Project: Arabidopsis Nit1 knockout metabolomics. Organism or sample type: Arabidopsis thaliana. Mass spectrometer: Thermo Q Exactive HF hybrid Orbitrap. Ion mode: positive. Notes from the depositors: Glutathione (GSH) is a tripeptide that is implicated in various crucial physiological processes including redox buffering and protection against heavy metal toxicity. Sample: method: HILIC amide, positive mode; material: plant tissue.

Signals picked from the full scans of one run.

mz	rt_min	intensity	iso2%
598.2501	3.52	3.1e6	8
353.1922	3.52	2.8e6	-
241.1436	3.52	2.5e6	-
192.0657	3.52	2.5e6	-
220.0818	3.52	2.3e6	-
381.1144	3.52	2.1e6	-
84.0445	3.52	2.1e6	-
346.0774	3.52	1.6e6	-
111.0554	3.52	1.6e6	-
175.1483	3.52	1.4e6	-
756.5542	3.52	1.4e6	-
538.2291	3.52	1.2e6	-
94.0653	3.52	1.2e6	-
300.1081	3.52	1.2e6	-
223.1331	3.52	1.0e6	-
181.0860	3.52	8.7e5	-
324.1081	3.56	1.2e6	-
118.0653	3.59	4.9e6	-
88.0758	3.59	3.4e6	-
144.0446	3.59	2.3e6	-
362.0641	3.59	1.8e6	-
340.0524	3.59	9.3e5	-
214.0851	3.60	1.2e6	-
159.0442	3.62	7.0e6	-
146.0636	3.62	4.3e6	-
200.0920	3.62	3.5e6	-
205.0499	3.62	2.9e6	-
369.1185	3.62	2.6e6	-
196.0641	3.62	2.3e6	-
120.0446	3.62	2.0e6	-
427.1734	3.62	2.0e6	-
302.1238	3.62	1.3e6	-
92.0370	3.62	1.2e6	-
165.0548	3.62	1.1e6	-
343.1180	3.62	1.1e6	-
227.1028	3.62	1.0e6	-
192.0505	3.62	8.7e5	-
240.0869	3.62	8.1e5	-
373.1286	3.63	1.3e6	-
325.8442	3.63	9.9e5	-
171.0654	3.69	6.6e6	-
355.1029	3.69	5.9e6	-
139.9148	3.69	5.7e6	-
146.0636	3.69	4.5e6	-
193.0498	3.69	4.1e6	-
212.1033	3.69	3.6e6	-
184.0607	3.69	2.9e6	-
240.8665	3.69	2.7e6	-
84.0445	3.69	2.1e6	-
160.0606	3.69	1.5e6	-
341.8182	3.69	1.3e6	-
134.0813	3.69	1.1e6	-
105.0701	3.69	1.1e6	-
202.1261	3.69	9.6e5	-
228.0867	3.69	9.3e5	-
114.0551	3.69	9.1e5	-
141.9130	3.69	8.3e5	-
84.0445	3.71	2.2e6	-
254.1025	3.71	1.9e6	-
282.0612	3.72	3.9e6	-
228.1233	3.72	2.7e6	-
194.0485	3.72	1.8e6	-
211.1332	3.72	1.3e6	-
333.1184	3.72	1.2e6	-
147.0652	3.72	1.2e6	-
118.0652	3.73	2.2e6	-
151.0755	3.73	1.8e6	-
240.0869	3.73	1.6e6	-
571.4727	3.73	1.5e6	-
760.5127	3.73	1.5e6	-
138.0188	3.73	1.4e6	-
298.0561	3.73	1.2e6	-
259.0153	3.73	1.2e6	-
109.0650	3.73	1.1e6	-
573.4883	3.73	1.0e6	-
233.0594	3.73	9.6e5	-
238.0859	3.73	8.7e5	-
432.2595	3.73	2.1e6	-
199.0967	3.73	1.5e6	-
176.0920	3.73	9.3e5	-
158.0813	3.73	9.2e5	-
88.0758	3.74	3.7e6	-
154.0500	3.74	1.1e6	-
84.0445	3.76	1.7e6	-
88.0758	3.77	3.7e6	-
61.0399	3.77	1.2e6	-
282.0976	3.79	1.6e6	-
399.1057	3.79	1.1e6	5
118.0652	3.80	2.0e6	-
124.0395	3.82	1.1e6	-
230.1026	3.85	8.1e5	-
118.0653	3.86	2.2e6	-
84.0445	3.86	1.6e6	-
124.0395	3.87	2.4e6	-
88.0758	3.89	3.7e6	-
102.1279	3.90	4.3e6	-
146.0636	3.91	4.7e6	-
353.1923	3.91	3.3e6	-
174.1127	3.91	1.7e6	-
282.1550	3.91	1.7e6	-
374.1216	3.91	1.4e6	-
106.0500	3.91	9.1e5	-
88.0758	3.92	3.5e6	-
143.0817	3.93	1.5e6	-
426.1610	3.94	1.2e6	-
425.1577	3.96	5.9e6	-
146.0635	3.96	4.2e6	-
409.1838	3.96	4.0e6	-
369.1912	3.96	1.7e6	-
61.0399	3.96	1.3e6	-
92.0370	3.96	1.3e6	-
125.0711	3.96	9.7e5	-
171.0653	3.96	8.7e5	-
323.1639	4.03	1.5e6	-
362.0641	4.03	1.2e6	-
281.1405	4.03	1.2e6	-
146.0636	4.05	4.2e6	-
162.0551	4.05	5.8e6	-
88.0758	4.05	3.6e6	-
148.0605	4.06	4.2e6	-
120.0657	4.06	8.5e5	-
118.0652	4.07	2.2e6	-
131.0493	4.07	1.3e6	-
118.0653	4.09	2.4e6	-
406.2077	4.10	5.1e6	-
427.1372	4.10	3.2e6	7
411.1631	4.10	1.6e6	-
312.1656	4.10	8.9e5	-
88.0758	4.11	3.7e6	-
135.1017	4.11	1.0e6	-
170.1177	4.12	5.9e6	-
314.1813	4.13	6.8e6	-
146.0636	4.13	4.1e6	-
188.1283	4.14	3.5e6	-
84.0445	4.14	1.5e6	-
61.0399	4.14	1.3e6	-
106.0500	4.14	9.3e5	-
146.0635	4.19	4.0e6	-
88.0758	4.19	3.7e6	-
289.0558	4.19	5.7e6	-
189.1276	4.19	3.6e6	-
104.1071	4.22	1.9e6	-
118.0652	4.25	2.1e6	-
144.9823	4.26	4.9e6	-
207.1382	4.26	4.2e6	-
401.1213	4.26	3.9e6	6
385.1473	4.26	3.3e6	-
151.0755	4.26	1.6e6	-
316.0667	4.26	1.2e6	-
92.0370	4.26	1.0e6	-
109.0649	4.26	8.7e5	-
241.1185	4.26	8.5e5	-
104.1071	4.27	1.7e6	-
144.9823	4.28	4.8e6	-
88.0758	4.28	3.6e6	-
225.1123	4.28	1.5e6	-
543.3147	4.28	1.1e6	-
559.2886	4.28	9.7e5	-
503.3220	4.29	2.0e6	-
118.0652	4.29	1.9e6	-
191.1028	4.29	1.2e6	-
243.1230	4.29	1.2e6	-
319.1292	4.29	1.0e6	-
261.1336	4.29	8.0e5	-
210.0612	4.30	8.9e5	-
88.0758	4.32	3.4e6	-
163.0755	4.33	5.0e6	-
193.0862	4.33	7.2e6	-
289.0921	4.33	4.1e6	-
146.0635	4.33	3.9e6	-
411.1057	4.33	3.8e6	6
381.0951	4.33	2.9e6	8
131.0493	4.33	2.7e6	-
369.1912	4.33	1.7e6	-
395.1317	4.33	1.6e6	-
127.0391	4.33	1.5e6	-
365.1212	4.33	1.4e6	-
284.1131	4.33	1.4e6	-
161.0599	4.33	1.3e6	-
302.1238	4.33	1.2e6	-
103.0544	4.33	1.1e6	-
339.1767	4.33	1.0e6	-
211.0968	4.33	9.2e5	-
104.1071	4.34	1.9e6	-
88.0758	4.36	3.5e6	-
118.0653	4.36	1.9e6	-
409.1838	4.37	4.0e6	-
268.1395	4.37	3.2e6	-
291.2361	4.37	2.2e6	-
318.1551	4.37	2.1e6	-
291.1740	4.37	1.9e6	-
88.0758	4.40	3.7e6	-
321.1449	4.40	1.6e6	-
289.0688	4.40	8.3e5	-
540.2446	4.41	2.8e6	7
219.1018	4.41	1.2e6	-
227.0916	4.41	1.1e6	-
359.1008	4.41	8.0e5	-
118.0652	4.42	2.0e6	-
118.0652	4.44	2.1e6	-
144.9823	4.46	4.6e6	-
199.1888	4.46	1.4e6	-
122.0966	4.46	8.3e5	-
88.0758	4.47	3.6e6	-
442.1478	4.47	1.3e6	7
84.0445	4.47	1.2e6	-
257.1134	4.47	1.1e6	-
130.0500	4.48	4.8e6	-
74.0965	4.48	1.7e6	-
88.0758	4.49	3.6e6	-
111.0554	4.49	1.6e6	-
144.0657	4.50	4.3e6	-
74.0965	4.51	1.9e6	-
126.0551	4.51	1.8e6	-
363.1415	4.51	2.0e6	-
538.2290	4.51	9.2e5	-
102.1279	4.53	5.7e6	-
146.0635	4.54	3.6e6	-
325.1860	4.54	3.4e6	-
130.1592	4.54	3.4e6	-
347.1681	4.54	1.7e6	-
282.0976	4.54	8.7e5	-
118.0652	4.56	2.0e6	-
87.0806	4.56	1.1e6	-
166.0725	4.58	1.5e6	-
88.0758	4.59	3.7e6	-
118.0652	4.59	1.9e6	-
361.1974	4.61	4.5e6	3
296.1344	4.61	3.6e6	-
199.1443	4.61	1.2e6	-
386.1580	4.61	1.2e6	-
371.3273	4.61	9.2e5	-
317.0636	4.61	2.2e6	8
87.0806	4.61	1.5e6	-
399.1533	4.61	1.5e6	-
370.1841	4.61	1.2e6	-
181.0531	4.61	1.0e6	-
162.0551	4.62	1.3e6	-
214.0804	4.64	8.3e5	-
305.1001	4.65	7.3e6	6
87.0806	4.65	2.2e6	-
284.1707	4.66	6.9e6	2
102.1279	4.66	6.8e6	-
130.0500	4.66	6.3e6	-
303.1055	4.66	5.6e6	-
144.9823	4.66	5.4e6	-
230.1391	4.66	4.6e6	-
186.1490	4.66	4.5e6	-
425.1213	4.66	4.3e6	7
409.1475	4.66	3.9e6	-
275.0531	4.66	2.7e6	-
259.0792	4.66	2.6e6	-
540.2446	4.66	2.4e6	-
146.9805	4.66	2.3e6	-
503.3220	4.66	2.0e6	-
543.3147	4.66	2.0e6	-
230.9905	4.66	1.8e6	-
148.0606	4.66	1.8e6	-
156.1133	4.66	1.7e6	9
383.1794	4.66	1.7e6	-
378.1764	4.66	1.5e6	-
219.1018	4.66	1.5e6	-
233.0594	4.66	1.4e6	-
559.2885	4.66	1.4e6	-
145.0497	4.66	1.4e6	-
119.0705	4.66	1.3e6	-
225.1124	4.66	1.3e6	-
373.1837	4.66	1.2e6	-
85.0285	4.66	1.2e6	-
101.0599	4.66	1.1e6	-
318.1551	4.66	1.1e6	-
180.0868	4.66	1.1e6	-
197.0810	4.66	1.0e6	-
147.0765	4.66	1.0e6	-
320.1344	4.66	9.9e5	-
171.1381	4.66	9.8e5	-
106.0500	4.66	9.4e5	-
413.1786	4.66	9.0e5	-
211.1332	4.66	8.6e5	-
237.0972	4.66	8.6e5	-
254.1237	4.67	5.4e6	-
210.0612	4.67	2.6e6	-
99.0442	4.67	1.2e6	-
88.0758	4.68	3.9e6	-
118.1225	4.69	3.1e6	-
503.2433	4.69	1.2e6	-
637.4100	4.69	1.0e6	-
116.0791	4.71	1.3e6	-
295.0848	4.71	8.4e5	-
118.0820	4.71	5.5e6	-
88.0758	4.71	3.8e6	-
114.0664	4.71	8.5e5	-
124.0394	4.73	5.2e6	-
464.2798	4.73	6.2e6	-
138.1278	4.73	1.2e6	-
218.1033	4.73	9.8e5	-
304.2061	4.73	9.5e5	-
494.2536	4.73	9.2e5	-
487.2118	4.73	8.7e5	-
436.1230	4.73	8.0e5	-
117.0891	4.74	6.8e6	17
117.0908	4.74	2.9e6	-
477.2752	4.74	2.5e6	-
117.0930	4.74	1.1e6	-
478.1238	4.74	8.2e5	-
121.0860	4.75	2.8e6	-
214.0777	4.75	8.5e5	-
99.0442	4.76	1.0e6	-
399.2169	4.77	3.4e6	-
60.0811	4.77	2.3e6	-
224.0920	4.77	1.9e6	-
113.1636	4.77	3.7e6	-
361.1973	4.77	3.1e6	-
92.0370	4.77	1.3e6	-
383.1793	4.77	1.2e6	-
293.0992	4.77	1.2e6	-
538.2290	4.77	8.3e5	-
199.1443	4.77	8.2e5	-
343.2959	4.78	4.2e6	-
328.1970	4.78	2.4e6	-
142.0864	4.78	1.9e6	-
267.0980	4.78	1.4e6	-
366.2127	4.78	1.3e6	-
200.0920	4.78	1.2e6	-
399.1533	4.78	1.0e6	-
387.1421	4.79	8.2e5	-
88.0758	4.80	3.7e6	-
121.0861	4.82	5.9e6	-
327.1766	4.82	1.6e6	-
306.1244	4.82	1.4e6	-
283.1391	4.82	1.1e6	-
322.0983	4.82	1.0e6	-
352.1606	4.83	1.7e6	-
124.0871	4.83	1.0e6	-
350.1450	4.83	1.0e6	-
171.0654	4.83	8.9e5	-
118.0652	4.84	2.2e6	-
86.0965	4.85	2.6e6	-
106.1113	4.85	8.5e5	-
100.1122	4.86	3.9e6	-
104.1102	4.86	1.8e6	-
409.1474	4.86	5.3e6	2
163.1330	4.86	4.3e6	-
363.1420	4.86	3.6e6	7
373.1286	4.86	3.2e6	-
104.1029	4.86	2.4e6	-
570.2188	4.86	2.1e6	9
355.1180	4.86	1.1e6	-
354.1763	4.86	1.1e6	-
591.1481	4.86	9.7e5	-
347.1681	4.87	2.9e6	-
111.0918	4.87	1.2e6	-
284.1707	4.88	4.4e6	-
325.1860	4.88	4.2e6	-
267.1442	4.88	3.2e6	-
145.1225	4.88	1.4e6	-
108.1322	4.88	8.5e5	-
86.0965	4.89	4.5e6	-
114.0663	4.89	1.0e6	-
118.0652	4.89	1.9e6	-
289.1261	4.90	4.2e6	-
88.0758	4.90	4.0e6	-
305.1002	4.90	3.6e6	-
392.0747	4.91	3.2e6	4
433.1135	4.91	2.6e6	-
495.1633	4.91	2.2e6	-
720.5549	4.91	2.1e6	13
376.1007	4.91	1.8e6	-
343.2960	4.91	1.7e6	-
92.0370	4.91	1.4e6	-
479.1893	4.91	9.3e5	-
373.1838	4.91	8.9e5	-
326.1240	4.93	1.9e6	-
207.0656	4.93	1.1e6	-
371.1454	4.93	3.2e6	-
192.0657	4.93	1.9e6	-
207.1056	4.93	1.1e6	-
231.1342	4.93	1.1e6	-
176.1106	4.93	9.8e5	-
100.1122	4.95	7.3e6	-
141.0660	4.96	4.9e6	-
175.1484	4.96	1.2e6	-
92.0370	4.96	1.2e6	-
516.1805	4.96	9.7e5	-
211.1193	4.96	9.5e5	-
156.1021	4.96	8.9e5	-
222.0984	4.96	7.5e6	9
319.1369	4.96	6.2e6	-
384.1514	4.96	5.0e6	9
153.1276	4.96	2.7e6	-
335.1107	4.96	2.7e6	7
124.1122	4.96	1.1e6	-
204.0877	4.96	8.6e5	-
132.1021	4.96	8.5e5	-
315.1849	4.99	1.3e6	-
60.0811	4.99	8.6e5	-
135.1017	5.00	2.3e6	-
503.3218	5.00	8.0e5	-
177.0661	5.01	2.0e6	-
102.8223	5.01	1.3e6	-
